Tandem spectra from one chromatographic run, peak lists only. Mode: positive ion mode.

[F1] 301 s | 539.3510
#m/z;Abund
122.990;13
157.081;7
181.044;17
215.019;62
281.099;5
282.067;4
283.067;5
409.261;9
411.351;9
427.146;12
445.192;60
462.535;11
463.289;79
481.341;29
506.150;27
507.342;7
521.990;100
539.356;8

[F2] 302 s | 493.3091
#m/z;Abund
255.223;14
267.222;15
269.232;14
271.023;14
285.187;21
287.224;14
329.254;13
399.420;22
417.248;32
419.345;41
433.360;17
435.258;100
457.497;13
461.257;32
475.333;59
476.272;15
484.792;13
493.310;51

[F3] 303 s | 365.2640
#m/z;Abund
119.039;7
127.012;12
179.147;6
233.139;8
251.069;7
265.136;7
277.176;9
289.185;11
291.135;7
293.237;12
295.262;8
305.124;16
307.216;30
319.268;15
329.302;9
333.263;17
347.224;100
348.240;14

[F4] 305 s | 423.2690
#m/z;Abund
123.027;4
213.200;8
215.107;9
217.151;4
309.305;5
329.286;17
335.301;7
346.152;5
347.271;100
349.352;4
363.366;8
364.670;6
365.305;51
387.359;5
391.345;8
405.333;53
406.300;5
414.776;12

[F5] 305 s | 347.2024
#m/z;Abund
201.148;11
219.271;12
255.212;11
270.250;10
271.288;9
273.315;9
275.253;17
283.350;7
287.194;7
289.266;22
301.377;9
311.257;13
312.204;11
315.256;46
319.315;14
329.243;100
330.230;57
338.335;7

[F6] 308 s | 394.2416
#m/z;Abund
97.127;2
99.019;5
123.134;5
124.954;3
141.166;5
157.154;3
191.147;3
209.127;19
294.258;3
331.288;4
334.298;3
337.335;3
359.338;5
362.221;4
364.381;7
376.349;29
377.262;100
385.327;4

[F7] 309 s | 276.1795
#m/z;Abund
130.981;9
171.098;4
241.062;13
258.152;12
259.139;100

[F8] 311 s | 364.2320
#m/z;Abund
97.118;10
99.088;21
111.152;11
113.048;20
123.152;11
157.091;10
271.274;10
290.293;20
293.280;24
294.297;17
301.210;14
304.222;24
306.352;9
307.262;15
329.294;19
332.340;9
346.192;100
347.180;59

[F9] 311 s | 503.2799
#m/z;Abund
137.057;8
139.072;8
140.081;6
179.104;7
181.083;23
195.098;49
197.114;9
239.125;24
253.140;55
255.119;9
297.166;18
311.182;62
313.161;8
355.208;9
369.224;21
371.203;24
429.244;39
503.281;100

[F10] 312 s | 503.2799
#m/z;Abund
181.031;16
195.069;52
197.060;9
239.080;18
253.110;80
255.091;9
281.009;10
297.157;13
311.188;90
313.155;10
325.228;11
365.259;14
369.245;51
371.203;43
383.326;11
429.285;100
443.254;21
485.305;9

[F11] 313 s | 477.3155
#m/z;Abund
197.142;21
211.048;27
213.098;23
255.135;59
269.175;39
271.099;64
285.200;40
295.240;71
329.246;48
345.257;37
383.309;39
401.255;42
403.294;83
419.123;36
443.356;24
445.342;75
459.333;100
460.312;67

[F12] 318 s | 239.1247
#m/z;Abund
123.082;2
139.065;2
140.089;2
163.029;100
179.188;5
181.169;4
193.174;2
203.187;6
207.085;3
209.058;21
221.102;26

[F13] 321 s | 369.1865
#m/z;Abund
123.041;4
137.057;2
165.088;100
181.083;4
183.062;2
195.098;25
197.078;3
209.114;14
221.114;3
237.109;4
247.166;8
255.156;20
295.151;7
299.182;4
311.182;3
327.078;4
337.159;7
369.188;29

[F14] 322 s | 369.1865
#m/z;Abund
165.075;29
195.023;19
197.061;10
209.078;26
235.087;9
237.169;16
247.152;9
255.171;77
277.229;9
281.197;7
291.149;8
295.141;27
299.111;100
309.151;25
311.153;10
323.253;7
337.182;15
351.227;27

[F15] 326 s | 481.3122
#m/z;Abund
123.016;5
137.121;3
157.090;10
181.050;6
214.938;7
291.082;4
295.232;3
369.236;7
387.170;14
393.321;2
405.252;100
407.200;3
421.249;7
422.430;5
423.292;70
449.300;3
462.432;3
463.324;18

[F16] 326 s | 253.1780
#m/z;Abund
113.060;12
123.080;6
125.096;4
137.096;3
139.073;3
140.107;5
151.072;100
171.099;3
177.091;3
183.099;71
189.127;3
193.122;4
195.101;9
217.122;3
221.150;7
235.132;11
235.168;6
253.177;30

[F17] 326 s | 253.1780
#m/z;Abund
113.041;4
123.098;5
151.040;6
175.107;2
177.121;3
179.060;2
183.080;61
189.141;4
193.213;6
195.105;12
207.150;7
211.135;4
217.130;8
221.138;15
235.126;100
235.904;4

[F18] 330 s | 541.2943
#m/z;Abund
151.072;8
163.072;65
165.088;7
177.088;4
195.098;100
207.098;11
209.114;6
239.124;66
241.140;5
271.151;15
283.151;3
285.166;2
315.177;5
541.294;3

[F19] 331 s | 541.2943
#m/z;Abund
163.025;2
195.080;5
239.074;11
271.110;13
315.170;20
477.272;5
508.551;3
509.336;100
523.322;4
524.211;2

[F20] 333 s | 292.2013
#m/z;Abund
163.208;2
196.211;2
208.161;3
209.215;40
218.172;7
221.179;100
222.152;33
228.114;4
232.264;4
234.120;3
245.303;3
250.033;5
256.241;5
257.195;4
260.159;8
273.342;7
274.250;47
275.239;17

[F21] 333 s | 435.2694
#m/z;Abund
98.984;54
102.127;4
139.072;9
143.117;100
151.072;13
155.117;9
183.099;10
195.098;6
209.150;11
210.949;13
212.946;4
221.150;45
233.150;35
265.176;4
276.154;5
281.182;11
293.182;38
336.189;3

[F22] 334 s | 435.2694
#m/z;Abund
143.155;32
215.118;17
221.120;24
227.123;17
253.197;24
265.203;40
281.194;97
293.205;54
320.925;15
322.944;58
325.057;27
365.302;41
371.305;15
375.298;23
377.353;26
403.281;97
417.227;100
418.204;22

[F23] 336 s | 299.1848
#m/z;Abund
109.065;33
109.101;89
111.044;34
111.080;33
113.060;47
125.096;63
135.080;36
137.096;62
149.059;43
153.090;38
155.106;50
167.104;43
183.063;41
217.158;36
235.169;64
245.153;100
253.179;43
263.163;44

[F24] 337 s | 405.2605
#m/z;Abund
157.117;9
261.215;9
292.239;36
303.262;9
304.202;47
329.293;14
331.276;17
342.290;13
345.216;34
347.328;33
359.268;18
360.292;44
361.375;14
369.355;20
370.251;14
373.357;45
387.290;100
388.226;61

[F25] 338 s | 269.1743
#m/z;Abund
95.085;20
109.101;42
121.101;10
123.117;33
139.075;20
151.148;18
153.091;15
163.148;32
165.163;77
167.070;14
181.158;16
191.143;11
205.158;19
207.137;10
209.153;100
233.153;27
251.163;29
269.171;55

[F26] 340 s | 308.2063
#m/z;Abund
97.063;2
99.091;3
101.059;6
111.044;2
111.080;3
122.096;6
123.080;7
123.116;2
124.082;2
138.091;3
164.106;17
169.085;4
179.106;5
180.100;5
202.158;15
244.168;6
272.164;4
290.174;100

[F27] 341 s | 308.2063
#m/z;Abund
121.984;3
123.118;3
155.028;3
164.183;9
170.128;5
179.233;4
180.170;5
208.260;5
220.071;4
236.194;4
248.167;3
250.146;12
264.254;5
266.275;4
276.169;13
280.324;4
290.185;100
291.136;24

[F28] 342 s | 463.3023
#m/z;Abund
171.132;9
255.158;8
271.152;6
305.121;17
327.160;8
334.316;14
359.258;16
369.217;22
387.273;26
389.333;10
403.237;16
405.274;51
427.258;10
431.287;42
433.332;25
445.276;56
446.161;100
463.297;45

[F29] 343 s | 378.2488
#m/z;Abund
95.131;6
97.110;11
99.079;17
111.073;8
113.043;14
123.114;9
139.169;9
157.021;23
163.184;6
243.177;8
248.278;6
269.177;6
292.277;7
303.219;21
343.288;22
346.318;15
360.268;87
361.264;100

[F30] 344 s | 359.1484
#m/z;Abund
91.071;18
97.045;8
105.045;5
109.021;3
123.092;3
127.013;25
145.023;15
195.089;3
201.032;4
219.098;8
231.121;9
249.103;35
251.153;100
267.107;60
270.283;4
283.114;4
341.218;46
342.220;4

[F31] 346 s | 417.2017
#m/z;Abund
216.176;11
255.038;21
265.124;17
281.046;15
283.202;13
315.110;41
329.190;44
343.243;16
357.296;16
359.238;18
371.352;11
381.276;18
382.327;13
384.327;11
385.261;38
398.276;31
399.252;100
400.191;37

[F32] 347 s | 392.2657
#m/z;Abund
99.131;14
111.137;10
113.089;32
123.077;11
149.049;35
150.162;14
157.136;14
167.119;14
279.240;13
280.142;27
329.229;29
334.292;16
341.258;22
357.322;44
360.323;18
373.414;18
374.328;100
375.272;94

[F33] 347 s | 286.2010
#m/z;Abund
98.984;19
113.059;21
140.106;74
152.151;18
160.976;27
166.094;15
170.117;41
183.065;15
184.068;16
188.128;15
222.156;16
222.967;16
223.972;21
228.178;33
240.167;100
250.151;19
268.161;65
286.205;39

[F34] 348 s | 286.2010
#m/z;Abund
123.053;4
140.160;6
169.160;4
170.132;6
188.159;10
191.121;7
222.273;4
223.129;4
225.009;6
239.183;9
240.180;13
250.234;4
251.156;24
254.198;7
267.205;10
268.223;45
269.182;100
269.989;4

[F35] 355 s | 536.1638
#m/z;Abund
147.065;4
149.044;51
167.055;14
195.098;4
221.084;11
223.063;9
225.043;4
239.094;6
281.050;60
299.061;100
309.202;10
310.206;3
326.965;4
341.017;10
344.975;19
355.069;3
359.027;16
415.035;44

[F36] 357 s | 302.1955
#m/z;Abund
97.068;6
99.050;3
113.115;2
157.104;7
167.125;6
202.129;3
204.191;3
213.231;2
227.223;4
246.203;10
251.314;2
256.069;2
266.279;3
267.249;17
270.151;6
275.236;15
284.214;23
285.232;100

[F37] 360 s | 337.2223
#m/z;Abund
123.060;3
179.061;2
253.206;3
263.155;3
265.194;3
266.214;2
267.161;5
277.180;5
279.155;6
291.185;4
292.187;58
292.787;4
301.197;4
305.168;16
309.193;2
319.172;34
320.209;100
320.853;4

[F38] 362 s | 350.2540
#m/z;Abund
139.105;4
184.140;4
185.132;7
248.139;6
250.222;14
266.200;7
275.238;8
287.271;13
290.209;8
292.248;94
304.257;9
308.238;5
314.298;9
315.250;10
318.315;13
319.325;4
332.268;100
333.332;35

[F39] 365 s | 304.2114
#m/z;Abund
97.064;36
99.080;43
106.885;21
113.059;100
121.100;37
127.075;28
132.102;24
139.112;27
148.025;20
149.059;27
150.063;17
211.132;99
220.108;22
221.129;43
233.149;26
277.182;22
286.144;29
286.181;52

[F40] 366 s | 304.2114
#m/z;Abund
113.117;13
125.009;21
127.128;13
169.171;10
185.136;11
201.108;11
211.134;72
228.220;8
231.234;10
242.189;10
251.264;18
258.272;9
268.329;11
269.279;26
272.232;23
276.235;11
286.254;93
287.253;100

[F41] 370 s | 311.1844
#m/z;Abund
140.094;5
153.192;6
181.141;5
183.160;5
195.113;8
209.209;5
223.131;11
235.136;5
237.095;15
247.263;5
251.157;15
253.196;10
255.249;9
265.263;8
275.296;13
279.231;16
293.179;100
294.197;5

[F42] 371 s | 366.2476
#m/z;Abund
101.059;8
123.080;3
138.091;2
164.106;5
236.103;3
251.102;5
296.188;4
306.178;3
320.196;15
321.199;100
330.205;4
334.175;5
348.216;11

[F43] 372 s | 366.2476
#m/z;Abund
99.133;2
123.053;4
125.145;2
251.241;3
266.228;3
292.314;2
306.271;4
307.299;3
308.271;5
309.260;4
320.246;15
321.237;100
322.296;4
324.394;3
330.197;5
334.229;11
348.251;42
349.301;22

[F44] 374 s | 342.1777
#m/z;Abund
195.077;3
213.057;8
214.266;3
242.234;2
257.184;4
258.148;9
265.219;3
268.194;3
272.175;2
282.248;4
284.290;3
295.708;2
297.275;10
306.235;5
307.197;10
310.267;14
324.320;44
325.187;100

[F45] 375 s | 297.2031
#m/z;Abund
102.085;6
195.112;5
196.056;100
196.905;3
219.145;4
223.163;3
227.078;4
237.239;4
239.221;3
251.265;2
253.152;20
261.145;3
265.167;32
279.130;29
280.115;3

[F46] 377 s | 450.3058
#m/z;Abund
123.023;4
292.239;7
363.287;5
374.266;5
387.307;5
391.318;21
392.283;100
393.199;7
394.173;15
399.302;6
414.398;5
415.384;4
418.255;14
431.429;5
432.304;31
433.236;20
441.160;15
441.883;4

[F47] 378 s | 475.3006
#m/z;Abund
269.224;11
329.228;11
381.335;11
387.364;27
399.301;15
401.284;20
405.189;14
415.260;28
417.317;36
429.375;13
439.469;12
440.296;17
443.244;35
456.436;14
457.293;100
458.291;42
466.851;14
475.302;75

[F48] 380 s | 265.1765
#m/z;Abund
119.053;7
123.099;4
129.024;10
137.051;7
149.136;4
191.128;5
195.072;35
205.198;9
207.254;7
209.103;4
219.151;21
221.240;5
223.179;5
229.165;10
233.147;100
233.997;5
237.223;6
247.176;92

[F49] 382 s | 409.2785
#m/z;Abund
292.226;9
293.193;12
332.328;2
333.358;4
349.256;4
351.320;2
361.243;2
377.246;3
391.385;12
392.299;100

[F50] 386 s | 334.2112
#m/z;Abund
101.095;5
250.110;33
251.192;15
260.182;9
264.289;8
271.224;4
274.171;5
275.253;4
276.271;5
292.244;4
293.290;5
298.144;4
299.180;10
302.211;5
306.285;4
315.252;10
316.233;100
317.184;17

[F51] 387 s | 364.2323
#m/z;Abund
140.143;11
280.165;9
292.201;6
346.248;100

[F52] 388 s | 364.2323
#m/z;Abund
88.101;14
140.124;2
280.204;6
292.224;6
304.290;3
306.293;5
318.334;3
329.234;5
332.296;4
345.275;3
346.270;100
347.178;11
364.235;11

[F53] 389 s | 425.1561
#m/z;Abund
175.112;6
233.044;8
237.127;5
251.188;7
277.241;4
293.247;10
295.172;6
307.275;4
309.244;6
351.219;14
365.241;23
367.345;9
379.327;12
390.351;29
393.264;11
406.304;10
407.346;35
408.293;100

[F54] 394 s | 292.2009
#m/z;Abund
170.128;3
204.210;4
209.238;35
216.258;3
218.213;5
221.207;9
232.201;6
234.244;7
236.169;8
246.244;5
250.263;3
256.225;6
257.170;5
260.240;15
261.152;3
264.274;4
274.212;100
275.219;19

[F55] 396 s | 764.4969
#m/z;Abund
199.073;19
225.130;2
243.163;2
331.180;10
375.218;4
419.270;3
463.348;2
489.364;2
507.288;4
577.437;5
595.427;6
639.527;2
665.477;10
682.107;2
683.479;100

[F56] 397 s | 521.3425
#m/z;Abund
123.054;18
157.053;9
181.083;19
215.131;66
295.323;14
339.230;33
409.366;19
411.413;8
427.343;20
445.275;100
461.374;16
463.337;100
480.875;20
486.372;7
489.373;53
503.340;52
504.374;23
512.861;8

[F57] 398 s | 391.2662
#m/z;Abund
113.091;3
148.994;8
279.194;9
289.212;35
307.206;17
333.247;2
359.142;3
373.260;100
374.182;6
391.267;9

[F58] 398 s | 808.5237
#m/z;Abund
103.039;2
109.101;3
117.091;2
133.086;10
183.137;2
199.132;100
213.148;22
225.148;10
243.158;3

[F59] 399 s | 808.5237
#m/z;Abund
199.085;18
225.136;3
243.200;3
331.223;8
375.349;5
463.293;2
507.392;2
533.366;3
551.350;3
595.479;3
621.493;7
639.402;8
665.494;2
709.547;10
727.523;100
728.568;2

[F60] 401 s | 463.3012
#m/z;Abund
156.975;19
181.175;9
305.111;26
327.128;14
353.246;12
369.251;49
372.433;11
376.336;14
386.443;13
387.288;66
400.356;10
403.361;25
405.305;65
428.325;11
431.244;17
433.273;13
445.221;79
446.164;100

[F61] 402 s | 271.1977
#m/z;Abund
113.145;8
137.076;6
165.207;5
171.196;9
183.186;10
195.183;22
197.206;9
211.229;8
213.159;6
215.153;8
217.182;6
225.154;28
229.167;11
235.229;20
239.105;7
243.222;9
253.222;100
254.205;73

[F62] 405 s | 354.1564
#m/z;Abund
164.107;6
222.185;12
241.101;8
252.211;8
256.247;5
270.166;6
271.144;6
280.241;10
293.290;13
294.250;10
295.173;6
296.192;18
318.250;14
319.219;6
322.254;13
335.306;11
336.223;100
337.216;27

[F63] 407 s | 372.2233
#m/z;Abund
256.254;3
270.218;4
288.204;100
289.191;12
309.279;3
312.247;5
326.358;3
327.260;10
337.359;4
354.272;44
355.217;43
356.200;5

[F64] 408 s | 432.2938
#m/z;Abund
281.259;4
319.050;5
321.001;20
321.949;4
322.938;13
330.306;4
344.150;5
358.386;4
369.273;9
372.361;6
374.295;4
381.264;6
386.352;4
387.251;100
397.122;12
400.213;5
414.311;31
415.284;51

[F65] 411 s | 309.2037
#m/z;Abund
140.108;7
193.216;4
195.252;5
207.072;4
209.102;4
221.260;9
233.108;5
235.260;6
239.222;13
249.267;9
251.221;15
253.198;7
263.244;10
273.281;14
277.198;12
279.282;6
291.216;100
292.209;6

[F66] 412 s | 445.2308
#m/z;Abund
195.176;7
239.146;6
253.210;4
255.192;8
295.130;43
296.234;15
313.237;5
329.245;12
357.371;5
371.255;4
384.970;6
387.278;8
413.280;13
415.329;6
426.652;4
427.305;11
428.349;8
429.120;100

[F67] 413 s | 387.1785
#m/z;Abund
97.028;4
105.097;100
109.010;2
119.086;7
127.038;17
137.090;3
144.987;4
203.108;3
233.097;7
245.147;5
263.117;22
265.172;12
281.160;69
369.251;8

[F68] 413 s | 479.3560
#m/z;Abund
273.190;4
292.274;14
375.228;4
391.169;8
392.299;100
403.265;10
405.381;5
415.321;5
419.224;7
421.287;21
434.404;4
443.407;5
444.410;7
447.226;11
460.401;4
461.371;42
462.349;56
470.985;7

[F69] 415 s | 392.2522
#m/z;Abund
163.015;5
175.015;3
233.150;6
239.046;5
292.201;20
293.204;62
323.218;17
337.023;100
348.227;79
376.257;5

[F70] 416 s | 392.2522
#m/z;Abund
292.196;31
293.192;100
294.077;3
323.312;6
337.027;25
348.250;40
361.267;3
375.262;11
376.295;40

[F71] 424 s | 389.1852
#m/z;Abund
105.070;100
106.073;75
107.076;13
183.062;7
333.191;29
389.183;17

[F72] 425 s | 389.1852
#m/z;Abund
105.071;100
106.073;54
107.116;11
119.075;7
127.036;15
128.001;10
264.093;15
265.145;26
266.131;8
267.143;12
281.127;13
282.148;38
283.142;56
329.304;7
333.238;32
357.249;12
371.245;33
372.362;8

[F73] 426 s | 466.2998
#m/z;Abund
353.368;3
378.402;3
379.378;4
390.331;5
392.347;3
393.310;3
406.309;5
407.437;4
408.316;36
410.198;4
419.381;18
421.374;3
430.403;4
431.305;5
434.372;5
447.341;7
448.314;62
449.214;100

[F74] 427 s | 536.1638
#m/z;Abund
147.065;4
149.044;65
167.055;18
221.084;11
223.063;8
225.042;9
239.094;6
281.050;56
283.030;2
299.061;100
326.965;8
341.017;7
344.975;32
355.070;3
359.027;15
415.035;15

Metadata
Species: Homo sapiens
MS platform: LTQ Orbitrap Velos
Treatment: mock infection (control)
Time: 36 h
Method: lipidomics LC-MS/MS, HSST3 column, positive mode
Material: primary lung fibroblasts
Dataset: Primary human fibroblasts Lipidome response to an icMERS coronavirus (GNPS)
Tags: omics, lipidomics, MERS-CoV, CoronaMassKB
